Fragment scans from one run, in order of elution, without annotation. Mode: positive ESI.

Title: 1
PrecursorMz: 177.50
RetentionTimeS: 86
mzs: [70.957,72.937,80.049,80.054,81.055,98.984,101.079,112.970,133.014,138.952]
intensities: [139,258,999,183,141,139,253,139,222,277]

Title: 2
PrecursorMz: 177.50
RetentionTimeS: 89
mzs: [55.934,72.937,80.049,81.055,98.987,101.078,101.084,118.064,146.059,146.062]
intensities: [55,56,999,126,70,262,73,96,69,82]

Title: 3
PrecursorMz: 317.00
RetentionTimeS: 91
mzs: [59.031,71.086,73.049,87.062,98.984,127.096,153.071,174.989,176.986,233.033]
intensities: [207,50,135,50,999,50,66,66,33,50]

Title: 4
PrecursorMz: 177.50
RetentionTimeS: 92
mzs: [70.957,72.936,80.049,81.055,101.078,112.969,118.064,146.057,146.061,152.091]
intensities: [65,92,999,147,317,65,91,78,78,65]

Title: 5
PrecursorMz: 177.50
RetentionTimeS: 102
mzs: [56.942,72.937,80.049,81.055,101.078,112.968,118.065,138.950,146.060,146.062]
intensities: [57,75,999,105,241,64,64,64,92,83]

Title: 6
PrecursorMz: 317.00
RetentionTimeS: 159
mzs: [59.031,98.982,98.984,98.986,98.988,152.062,174.990,174.993,174.997,215.026]
intensities: [83,256,999,324,162,103,83,83,83,126]

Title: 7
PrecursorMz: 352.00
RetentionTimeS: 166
mzs: [59.029,59.031,59.033,73.045,73.047,73.049,99.062,99.064,103.077,311.306]
intensities: [213,999,363,175,526,235,308,142,138,138]

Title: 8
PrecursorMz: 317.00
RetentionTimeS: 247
mzs: [59.031,98.982,98.984,98.986,98.988,153.071,174.990,174.992,174.993,174.994]
intensities: [43,301,999,322,186,69,61,61,123,70]

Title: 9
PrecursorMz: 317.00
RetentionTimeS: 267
mzs: [98.982,98.984,98.986,98.988,174.989,174.990,174.992,174.993,174.994,309.177]
intensities: [330,999,424,195,89,98,107,89,89,88]

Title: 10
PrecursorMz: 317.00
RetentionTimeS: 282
mzs: [98.982,98.984,98.986,98.989,174.990,174.992,174.993,174.994,174.996,302.175]
intensities: [275,999,480,164,76,119,120,152,86,74]

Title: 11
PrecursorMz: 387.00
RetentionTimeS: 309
mzs: [136.058,136.060,136.063,136.065,137.060,137.063,137.064,137.068,149.024,219.100]
intensities: [132,999,498,296,66,44,37,44,36,44]

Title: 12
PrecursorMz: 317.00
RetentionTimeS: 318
mzs: [98.982,98.984,98.986,98.988,121.064,174.989,174.990,174.992,174.993,196.097]
intensities: [332,999,490,130,110,104,103,95,128,91]

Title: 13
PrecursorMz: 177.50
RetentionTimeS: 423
mzs: [67.054,77.038,77.039,79.054,91.054,105.069,115.053,115.055,115.058,119.085]
intensities: [659,991,875,570,999,883,742,743,687,614]

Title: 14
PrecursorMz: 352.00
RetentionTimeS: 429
mzs: [59.031,73.048,96.081,99.062,114.090,209.161,209.163,227.175,322.248,340.261]
intensities: [999,407,297,387,371,305,915,326,789,708]

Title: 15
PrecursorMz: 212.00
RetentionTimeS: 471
mzs: [91.055,105.069,128.061,146.023,146.025,148.020,162.031,190.027,207.031,208.036]
intensities: [523,435,480,902,722,450,616,609,999,500]

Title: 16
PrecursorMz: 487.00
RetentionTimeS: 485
mzs: [89.059,133.084,177.112,459.277,459.283,460.283,481.256,481.260,481.267,482.261]
intensities: [999,912,415,527,526,235,327,447,446,276]

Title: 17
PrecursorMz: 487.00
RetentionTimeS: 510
mzs: [89.061,133.085,457.180,475.322,475.329,476.328,476.335,478.183,479.252,481.258]
intensities: [252,113,134,999,603,264,192,113,229,140]

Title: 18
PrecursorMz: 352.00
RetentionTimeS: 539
mzs: [59.031,73.047,135.081,145.101,157.101,157.104,173.098,187.113,211.113,347.147]
intensities: [999,497,380,383,440,406,424,380,397,427]

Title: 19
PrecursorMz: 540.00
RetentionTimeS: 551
mzs: [89.059,89.061,133.082,133.085,133.088,177.111,177.112,177.113,177.116,513.203]
intensities: [658,395,254,999,513,396,586,273,228,206]

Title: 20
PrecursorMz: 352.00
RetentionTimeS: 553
mzs: [59.031,73.048,119.084,119.086,131.086,145.101,157.100,159.078,159.082,159.117]
intensities: [999,592,454,400,418,420,423,470,470,414]

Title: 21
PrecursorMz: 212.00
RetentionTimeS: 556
mzs: [77.038,91.054,91.056,105.070,115.053,119.086,128.061,133.101,207.033,207.035]
intensities: [488,999,589,440,534,637,767,450,640,551]

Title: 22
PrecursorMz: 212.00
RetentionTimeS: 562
mzs: [77.039,91.055,105.070,119.084,119.086,128.063,191.000,207.032,207.034,207.035]
intensities: [526,657,661,479,535,692,470,682,999,487]

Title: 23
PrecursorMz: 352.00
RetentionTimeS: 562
mzs: [59.031,59.033,73.047,119.085,133.101,133.103,135.080,147.079,159.082,338.186]
intensities: [999,350,429,554,363,342,364,362,438,420]

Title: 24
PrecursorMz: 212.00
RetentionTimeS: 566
mzs: [55.055,77.038,79.054,81.070,91.055,119.085,129.070,141.070,207.032,207.034]
intensities: [592,999,519,521,765,498,491,504,601,602]

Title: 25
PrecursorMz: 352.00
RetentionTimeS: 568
mzs: [59.031,73.046,119.086,121.100,133.102,135.080,145.102,159.118,161.097,171.118]
intensities: [999,456,505,454,449,643,534,456,448,443]

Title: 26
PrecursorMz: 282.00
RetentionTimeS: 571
mzs: [107.085,119.084,119.086,131.086,133.100,143.085,147.117,157.102,169.100,171.115]
intensities: [669,630,999,745,730,659,599,627,645,703]

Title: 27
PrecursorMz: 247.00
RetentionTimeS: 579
mzs: [98.984,105.069,115.053,119.085,131.086,133.100,142.158,145.101,242.284,242.288]
intensities: [605,503,526,682,545,481,999,480,766,491]

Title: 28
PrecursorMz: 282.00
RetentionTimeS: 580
mzs: [119.086,133.063,133.065,143.085,143.087,145.100,145.102,157.100,159.080,169.101]
intensities: [999,489,491,526,498,535,749,501,584,541]

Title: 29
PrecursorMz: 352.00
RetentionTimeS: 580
mzs: [59.031,73.047,121.064,133.101,135.080,145.100,172.132,172.133,172.135,173.096]
intensities: [668,447,519,534,460,539,599,999,449,483]

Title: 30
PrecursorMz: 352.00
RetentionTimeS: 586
mzs: [59.031,73.047,119.085,121.064,123.081,135.080,157.101,172.132,172.133,172.135]
intensities: [999,642,540,430,437,436,464,662,480,452]

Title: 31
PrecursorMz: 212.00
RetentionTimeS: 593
mzs: [91.055,105.068,105.070,107.085,115.055,119.084,119.086,129.070,141.069,141.070]
intensities: [479,507,591,473,621,633,546,489,540,999]

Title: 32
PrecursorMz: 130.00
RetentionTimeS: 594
mzs: [51.022,55.053,55.935,56.943,65.038,67.054,77.039,79.055,91.055,115.054]
intensities: [251,529,436,643,414,302,999,357,661,346]

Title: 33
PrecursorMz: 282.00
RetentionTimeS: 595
mzs: [105.069,119.085,131.084,131.086,133.100,143.084,145.101,145.102,157.101,159.117]
intensities: [518,999,540,653,492,503,548,518,688,486]

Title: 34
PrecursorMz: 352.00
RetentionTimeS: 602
mzs: [59.031,59.033,73.047,119.085,133.101,145.101,145.102,157.102,173.095,229.122]
intensities: [999,431,439,481,661,515,434,456,478,450]

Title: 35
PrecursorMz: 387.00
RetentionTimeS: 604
mzs: [157.102,160.074,160.076,160.078,189.100,189.101,189.102,189.104,245.090,245.092]
intensities: [513,999,690,556,486,632,971,544,717,608]

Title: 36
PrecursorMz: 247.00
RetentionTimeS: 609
mzs: [91.054,98.984,98.986,119.086,128.062,131.085,143.087,145.099,145.101,145.102]
intensities: [531,725,474,999,904,531,609,577,655,494]

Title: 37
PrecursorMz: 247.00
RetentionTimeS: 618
mzs: [98.984,119.084,119.086,128.062,131.085,142.078,143.087,145.099,145.101,145.102]
intensities: [575,625,999,691,610,712,491,554,584,501]

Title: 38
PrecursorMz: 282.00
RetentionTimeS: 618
mzs: [95.085,119.085,131.086,135.079,143.083,143.085,145.101,145.102,157.102,183.117]
intensities: [727,883,620,605,713,658,999,611,622,650]

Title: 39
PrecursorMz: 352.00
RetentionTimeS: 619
mzs: [59.029,59.031,59.033,73.045,73.047,81.070,119.085,135.080,143.084,159.117]
intensities: [453,999,452,469,585,451,590,502,447,533]

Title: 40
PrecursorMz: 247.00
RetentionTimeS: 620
mzs: [91.054,105.069,105.072,119.086,131.085,133.101,145.099,145.101,145.102,157.101]
intensities: [749,650,587,999,556,546,619,536,760,553]

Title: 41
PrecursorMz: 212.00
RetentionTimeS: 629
mzs: [77.038,77.039,91.054,91.056,105.069,105.072,115.055,119.085,119.087,128.063]
intensities: [501,704,727,524,999,498,594,657,771,528]

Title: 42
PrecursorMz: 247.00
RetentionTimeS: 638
mzs: [98.984,105.071,115.054,119.086,128.063,129.069,131.086,141.069,143.085,157.101]
intensities: [600,521,498,999,528,611,584,518,637,508]

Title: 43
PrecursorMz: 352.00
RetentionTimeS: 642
mzs: [59.031,73.047,119.084,119.086,121.101,131.085,135.080,143.086,145.099,169.101]
intensities: [999,467,549,599,496,394,406,399,406,402]

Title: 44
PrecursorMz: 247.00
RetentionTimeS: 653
mzs: [98.984,105.068,105.071,119.084,119.086,129.070,143.085,143.086,145.101,145.102]
intensities: [546,561,562,489,999,603,548,573,608,679]

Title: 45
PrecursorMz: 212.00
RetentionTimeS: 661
mzs: [55.054,77.038,79.055,91.054,105.069,119.085,119.087,128.061,129.069,141.070]
intensities: [617,623,590,999,627,736,614,686,677,535]

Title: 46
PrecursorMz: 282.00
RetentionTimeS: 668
mzs: [105.069,119.085,133.101,143.083,145.101,145.102,157.101,157.102,159.118,161.093]
intensities: [792,911,810,686,999,778,736,664,747,756]

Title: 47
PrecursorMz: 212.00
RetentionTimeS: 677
mzs: [77.038,91.054,105.069,115.054,119.084,119.086,128.063,129.068,165.068,207.032]
intensities: [404,560,666,411,454,690,999,433,390,395]

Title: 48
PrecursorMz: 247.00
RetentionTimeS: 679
mzs: [91.055,105.069,119.086,121.101,128.061,129.070,131.085,133.101,143.086,157.100]
intensities: [516,600,863,545,639,570,999,944,678,532]

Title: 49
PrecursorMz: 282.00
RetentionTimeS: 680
mzs: [105.070,119.085,128.062,133.100,143.086,145.101,145.102,157.100,159.081,159.117]
intensities: [889,999,582,680,788,732,617,598,574,589]

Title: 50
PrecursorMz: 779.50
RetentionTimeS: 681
mzs: [116.108,158.118,158.122,590.392,741.301,745.315,748.484,749.154,749.165,749.316]
intensities: [153,999,352,208,154,153,250,182,188,204]

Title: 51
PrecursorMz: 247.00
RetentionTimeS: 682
mzs: [81.069,91.054,105.071,117.070,119.085,119.088,128.060,131.085,133.100,157.102]
intensities: [553,523,589,591,999,554,731,743,609,537]

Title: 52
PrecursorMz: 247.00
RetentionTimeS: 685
mzs: [81.070,93.070,105.069,115.054,117.070,119.086,131.085,133.101,143.084,145.101]
intensities: [438,437,465,439,498,999,501,506,571,559]

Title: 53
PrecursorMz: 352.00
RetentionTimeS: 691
mzs: [59.030,59.033,73.046,119.085,131.085,133.101,135.080,145.102,157.100,159.118]
intensities: [999,407,498,410,428,456,522,462,508,439]

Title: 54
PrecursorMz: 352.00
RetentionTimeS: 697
mzs: [59.031,59.048,59.050,73.046,93.070,119.086,133.101,157.102,159.117,171.116]
intensities: [999,430,398,449,443,486,512,396,412,421]

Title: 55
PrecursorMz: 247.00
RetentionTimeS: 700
mzs: [55.055,98.984,98.986,115.054,119.086,131.085,133.101,141.069,145.099,145.101]
intensities: [449,999,445,457,583,491,570,511,557,550]

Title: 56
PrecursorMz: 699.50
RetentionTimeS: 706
mzs: [661.209,661.216,661.230,661.237,662.216,662.224,667.276,669.331,675.297,675.321]
intensities: [407,496,999,451,303,348,308,309,359,320]

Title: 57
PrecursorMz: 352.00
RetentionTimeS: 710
mzs: [59.029,59.031,59.033,59.048,73.047,119.085,121.101,133.100,133.102,159.116]
intensities: [403,999,459,485,558,479,383,433,434,541]

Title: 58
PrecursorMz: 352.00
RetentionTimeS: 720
mzs: [59.031,59.033,73.047,119.085,121.065,145.101,145.102,147.116,157.101,173.096]
intensities: [999,394,553,634,412,425,546,393,561,410]

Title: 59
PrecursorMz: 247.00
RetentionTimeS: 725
mzs: [105.070,119.084,119.086,133.101,133.103,147.116,147.117,161.096,175.147,231.174]
intensities: [469,585,859,999,517,568,501,489,498,501]

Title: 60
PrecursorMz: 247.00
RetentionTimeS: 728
mzs: [105.069,119.086,121.101,133.100,133.102,143.086,145.101,161.095,161.096,161.099]
intensities: [603,754,534,859,558,654,556,662,999,575]

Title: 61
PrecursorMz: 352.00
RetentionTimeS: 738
mzs: [59.031,73.046,81.070,101.060,119.085,119.087,121.101,131.085,145.101,159.117]
intensities: [999,472,514,465,672,510,539,471,567,591]

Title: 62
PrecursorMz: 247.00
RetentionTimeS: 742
mzs: [55.053,67.054,91.054,98.984,105.071,119.085,119.087,131.086,133.102,143.086]
intensities: [540,501,527,999,610,768,501,499,524,530]

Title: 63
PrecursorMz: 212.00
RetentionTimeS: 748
mzs: [55.055,67.053,67.055,69.070,81.070,91.054,95.085,105.072,119.086,207.034]
intensities: [999,558,925,531,780,595,938,533,667,574]

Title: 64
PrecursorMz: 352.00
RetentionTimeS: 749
mzs: [59.029,59.031,73.047,119.086,133.101,145.101,157.099,157.100,159.117,161.096]
intensities: [525,736,668,656,999,719,557,554,532,527]

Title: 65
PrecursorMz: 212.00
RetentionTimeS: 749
mzs: [55.054,67.054,81.070,91.054,95.084,95.086,105.070,109.100,119.085,128.063]
intensities: [908,999,659,528,939,741,613,505,515,515]

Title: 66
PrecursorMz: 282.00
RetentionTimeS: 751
mzs: [81.069,119.086,145.101,147.116,157.101,159.117,171.118,269.044,270.048,270.051]
intensities: [772,733,743,908,999,798,661,842,692,999]

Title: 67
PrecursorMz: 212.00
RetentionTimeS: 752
mzs: [55.054,55.056,67.054,81.068,81.070,91.054,95.085,95.087,105.070,119.086]
intensities: [952,554,999,457,865,485,755,619,513,452]

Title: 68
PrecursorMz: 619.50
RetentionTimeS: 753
mzs: [302.195,302.200,598.318,598.323,598.328,599.319,599.324,599.329,599.337,611.312]
intensities: [317,285,741,812,999,695,420,479,467,298]

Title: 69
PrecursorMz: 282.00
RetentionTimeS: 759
mzs: [81.070,119.085,119.087,121.101,131.085,145.099,145.101,145.103,157.101,159.117]
intensities: [530,759,544,618,511,530,999,525,578,670]

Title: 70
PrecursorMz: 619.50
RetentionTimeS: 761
mzs: [583.239,599.138,599.140,599.145,599.148,599.150,599.153,599.165,600.147,603.314]
intensities: [454,435,693,560,484,999,529,395,447,402]

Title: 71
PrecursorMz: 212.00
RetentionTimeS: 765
mzs: [55.054,67.054,67.056,69.070,79.054,81.069,95.085,95.087,119.085,207.034]
intensities: [999,773,505,537,545,645,814,543,668,503]

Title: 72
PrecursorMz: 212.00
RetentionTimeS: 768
mzs: [55.052,55.054,67.054,67.055,81.069,91.054,95.084,95.086,109.100,119.086]
intensities: [498,999,925,440,834,580,618,879,440,567]

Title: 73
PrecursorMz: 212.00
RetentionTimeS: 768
mzs: [55.054,67.054,67.055,81.070,91.053,91.055,95.085,133.102,207.029,207.032]
intensities: [999,898,505,582,497,468,984,478,489,484]

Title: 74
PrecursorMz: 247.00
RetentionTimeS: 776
mzs: [91.054,95.085,98.984,119.085,129.069,131.084,131.086,133.101,145.102,173.131]
intensities: [767,482,999,696,519,758,983,632,486,482]

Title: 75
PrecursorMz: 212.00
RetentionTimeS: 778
mzs: [55.054,67.054,77.038,81.069,91.054,95.084,95.086,109.100,109.102,119.087]
intensities: [659,743,539,999,565,677,883,605,582,574]

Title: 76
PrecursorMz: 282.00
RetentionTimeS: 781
mzs: [81.068,93.070,119.085,119.087,131.085,131.087,133.101,143.085,145.101,149.023]
intensities: [450,458,572,459,999,493,434,474,457,497]

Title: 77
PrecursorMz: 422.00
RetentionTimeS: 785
mzs: [101.058,109.101,119.086,121.101,133.101,135.116,145.102,147.116,147.117,159.118]
intensities: [605,691,636,999,787,639,632,747,597,840]

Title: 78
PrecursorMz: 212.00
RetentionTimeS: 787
mzs: [55.054,67.054,69.070,77.039,79.053,81.070,95.084,95.086,119.085,207.032]
intensities: [670,696,461,480,484,528,506,504,999,533]

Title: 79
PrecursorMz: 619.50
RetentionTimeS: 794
mzs: [528.130,528.140,528.147,585.306,601.147,601.162,601.167,601.177,602.158,602.168]
intensities: [786,617,610,458,455,622,999,416,444,441]

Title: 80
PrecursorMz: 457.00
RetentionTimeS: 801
mzs: [119.086,121.101,133.100,133.102,145.101,159.115,159.117,175.112,441.301,455.270]
intensities: [689,573,829,582,739,999,788,651,672,579]

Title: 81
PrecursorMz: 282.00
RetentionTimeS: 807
mzs: [98.984,98.987,119.085,121.101,131.086,133.101,143.084,145.101,157.101,211.075]
intensities: [911,533,999,918,514,657,577,607,496,667]

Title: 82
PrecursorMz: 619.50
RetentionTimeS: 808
mzs: [587.172,587.180,587.185,587.202,587.257,588.187,588.199,595.321,614.315,617.326]
intensities: [318,403,999,241,179,232,249,298,231,163]

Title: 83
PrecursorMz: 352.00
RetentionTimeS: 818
mzs: [59.031,73.046,73.048,119.085,119.087,121.101,121.103,133.102,159.117,159.118]
intensities: [999,384,383,556,444,433,382,402,534,447]

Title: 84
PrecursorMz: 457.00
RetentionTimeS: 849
mzs: [121.101,159.115,159.117,411.172,411.178,411.180,411.182,411.184,411.186,411.190]
intensities: [600,505,504,563,999,465,730,631,629,531]

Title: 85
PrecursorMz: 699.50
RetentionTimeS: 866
mzs: [661.373,667.289,671.362,671.373,671.378,671.388,672.383,677.367,677.385,691.397]
intensities: [372,413,736,999,805,559,413,412,420,375]

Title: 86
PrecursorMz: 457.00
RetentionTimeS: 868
mzs: [119.085,121.102,133.100,145.099,147.116,439.318,451.317,453.300,453.333,453.339]
intensities: [610,786,707,565,586,580,702,999,642,590]

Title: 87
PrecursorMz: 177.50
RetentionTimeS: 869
mzs: [55.053,56.942,77.037,77.038,77.040,98.984,149.023,163.037,163.038,163.041]
intensities: [261,281,454,999,308,281,326,350,273,275]

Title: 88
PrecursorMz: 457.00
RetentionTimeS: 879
mzs: [95.087,119.085,133.101,147.116,159.115,159.117,453.332,453.337,453.339,455.314]
intensities: [585,633,718,575,571,708,898,999,746,582]

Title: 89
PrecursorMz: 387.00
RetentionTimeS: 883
mzs: [119.085,121.102,123.080,133.101,135.080,145.101,147.117,371.250,371.258,371.262]
intensities: [480,432,427,427,999,455,480,461,608,637]

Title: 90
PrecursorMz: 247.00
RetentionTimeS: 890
mzs: [57.070,67.054,81.070,91.053,98.984,98.986,119.086,121.101,133.100,175.113]
intensities: [589,461,540,541,999,495,546,570,541,452]

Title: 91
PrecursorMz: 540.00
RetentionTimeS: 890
mzs: [124.074,133.086,184.072,236.149,511.306,520.354,520.363,520.368,520.375,521.362]
intensities: [382,452,517,999,273,484,950,596,321,314]

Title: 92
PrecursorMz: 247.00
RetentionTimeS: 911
mzs: [55.054,55.055,57.069,57.071,69.069,69.071,83.085,93.070,95.086,98.984]
intensities: [999,724,662,511,535,564,532,524,563,846]

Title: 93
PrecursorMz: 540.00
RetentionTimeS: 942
mzs: [89.060,133.084,133.088,513.346,513.351,513.353,513.355,513.357,513.362,527.337]
intensities: [460,999,631,500,687,948,602,916,611,424]

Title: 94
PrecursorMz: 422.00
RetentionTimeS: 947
mzs: [95.086,98.984,98.986,121.102,133.102,135.117,145.102,159.118,161.132,187.149]
intensities: [999,944,807,943,907,757,793,679,742,706]

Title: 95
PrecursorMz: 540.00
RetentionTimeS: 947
mzs: [89.059,105.069,133.086,177.112,285.133,327.196,327.199,327.203,513.350,513.357]
intensities: [999,562,890,523,419,369,601,685,458,580]

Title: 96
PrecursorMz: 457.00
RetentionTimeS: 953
mzs: [119.085,121.101,133.101,135.118,147.117,189.163,191.178,203.180,439.352,439.359]
intensities: [630,589,365,385,344,515,539,999,492,346]

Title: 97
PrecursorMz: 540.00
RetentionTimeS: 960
mzs: [89.059,133.086,371.225,371.229,371.233,371.237,493.275,511.286,511.297,511.339]
intensities: [686,999,515,450,451,387,377,615,453,520]

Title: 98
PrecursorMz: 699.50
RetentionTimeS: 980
mzs: [89.059,133.084,133.089,177.112,184.073,503.301,503.308,685.402,687.399,687.407]
intensities: [516,999,374,501,272,259,425,293,297,238]

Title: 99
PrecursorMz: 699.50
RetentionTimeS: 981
mzs: [89.059,133.087,177.110,177.113,221.139,503.306,669.446,685.391,685.405,687.418]
intensities: [650,999,582,729,383,638,405,570,456,364]

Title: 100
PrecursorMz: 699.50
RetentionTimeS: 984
mzs: [133.086,184.072,503.310,667.299,667.306,667.314,667.328,668.308,668.316,686.399]
intensities: [482,425,251,342,999,781,407,289,407,278]

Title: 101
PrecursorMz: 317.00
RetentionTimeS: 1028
mzs: [59.031,75.024,75.026,75.028,75.029,98.982,98.984,98.986,98.989,174.993]
intensities: [128,107,475,232,69,249,999,451,157,74]

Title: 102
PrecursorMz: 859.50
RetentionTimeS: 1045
mzs: [127.147,184.072,419.312,419.316,441.290,441.299,441.303,441.309,442.300,442.305]
intensities: [161,161,219,218,766,999,589,288,315,164]

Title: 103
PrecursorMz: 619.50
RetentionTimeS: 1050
mzs: [57.069,71.086,85.100,334.241,352.251,352.257,553.284,597.269,597.274,597.279]
intensities: [502,999,552,404,489,327,357,429,391,332]

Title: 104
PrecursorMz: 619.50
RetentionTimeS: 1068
mzs: [145.060,283.262,283.267,334.236,334.240,583.430,583.445,583.450,584.434,584.439]
intensities: [279,999,440,254,314,762,382,277,268,330]

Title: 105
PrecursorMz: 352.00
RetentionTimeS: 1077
mzs: [59.031,73.046,75.026,85.045,87.063,97.100,99.062,101.077,127.093,311.311]
intensities: [999,768,120,101,189,93,402,75,209,204]

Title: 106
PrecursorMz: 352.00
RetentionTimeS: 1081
mzs: [59.031,69.069,73.046,75.026,85.046,87.063,97.100,99.062,127.093,311.311]
intensities: [999,86,991,112,149,250,92,546,151,192]

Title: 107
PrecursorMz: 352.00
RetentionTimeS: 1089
mzs: [59.031,73.047,75.026,85.046,87.062,97.100,99.062,101.077,127.092,311.311]
intensities: [999,853,104,97,230,99,474,88,170,173]

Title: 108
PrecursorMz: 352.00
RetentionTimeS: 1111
mzs: [59.029,59.031,59.032,73.046,73.048,87.062,99.062,99.064,127.093,311.311]
intensities: [299,999,232,617,319,183,379,148,171,175]

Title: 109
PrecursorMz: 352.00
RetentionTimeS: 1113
mzs: [57.070,59.030,73.046,85.046,87.062,97.100,99.062,101.078,127.093,311.309]
intensities: [77,999,869,78,207,79,403,89,185,151]

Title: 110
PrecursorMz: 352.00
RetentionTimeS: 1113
mzs: [59.030,59.032,73.046,73.048,87.062,99.060,99.062,99.064,127.093,311.311]
intensities: [999,488,884,440,246,159,483,232,164,158]

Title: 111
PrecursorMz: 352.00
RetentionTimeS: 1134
mzs: [57.069,59.031,73.046,85.045,87.062,97.100,99.062,113.078,127.093,311.311]
intensities: [106,999,890,96,278,104,444,114,165,161]

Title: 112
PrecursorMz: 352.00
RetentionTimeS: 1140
mzs: [57.069,59.031,73.046,85.046,87.062,97.100,99.062,113.078,127.093,311.311]
intensities: [98,999,966,133,210,117,458,99,198,210]

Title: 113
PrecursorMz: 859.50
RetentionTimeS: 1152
mzs: [184.072,184.075,184.081,823.616,832.587,834.596,834.608,835.578,835.613,837.620]
intensities: [999,543,204,153,148,180,217,198,177,147]

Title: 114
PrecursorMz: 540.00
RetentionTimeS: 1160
mzs: [57.069,69.069,81.070,83.084,95.085,121.101,123.117,521.456,523.469,535.467]
intensities: [999,791,908,885,913,715,668,946,842,648]

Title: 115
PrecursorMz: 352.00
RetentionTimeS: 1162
mzs: [59.029,59.031,59.032,73.046,73.048,87.062,99.060,99.062,99.064,127.093]
intensities: [354,999,197,903,571,206,205,534,218,184]

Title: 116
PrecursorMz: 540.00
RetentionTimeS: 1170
mzs: [57.070,67.055,71.086,81.071,83.085,95.086,97.099,97.101,121.101,535.477]
intensities: [853,839,971,801,794,801,735,797,849,999]

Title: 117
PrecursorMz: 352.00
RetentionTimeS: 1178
mzs: [59.031,73.046,85.046,87.062,97.100,99.062,127.093,129.109,143.125,311.309]
intensities: [999,748,107,179,86,428,154,74,70,148]

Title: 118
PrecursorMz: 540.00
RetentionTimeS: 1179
mzs: [57.069,67.054,69.070,81.069,83.085,95.086,97.100,109.101,121.102,135.116]
intensities: [744,656,684,947,819,959,668,999,779,715]

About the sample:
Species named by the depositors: Water
Preparation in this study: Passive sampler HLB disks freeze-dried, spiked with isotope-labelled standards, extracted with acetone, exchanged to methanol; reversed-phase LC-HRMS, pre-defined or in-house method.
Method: in-house method, reversed-phase LC-HRMS
Material: river water passive sampler extract
Tags: Network
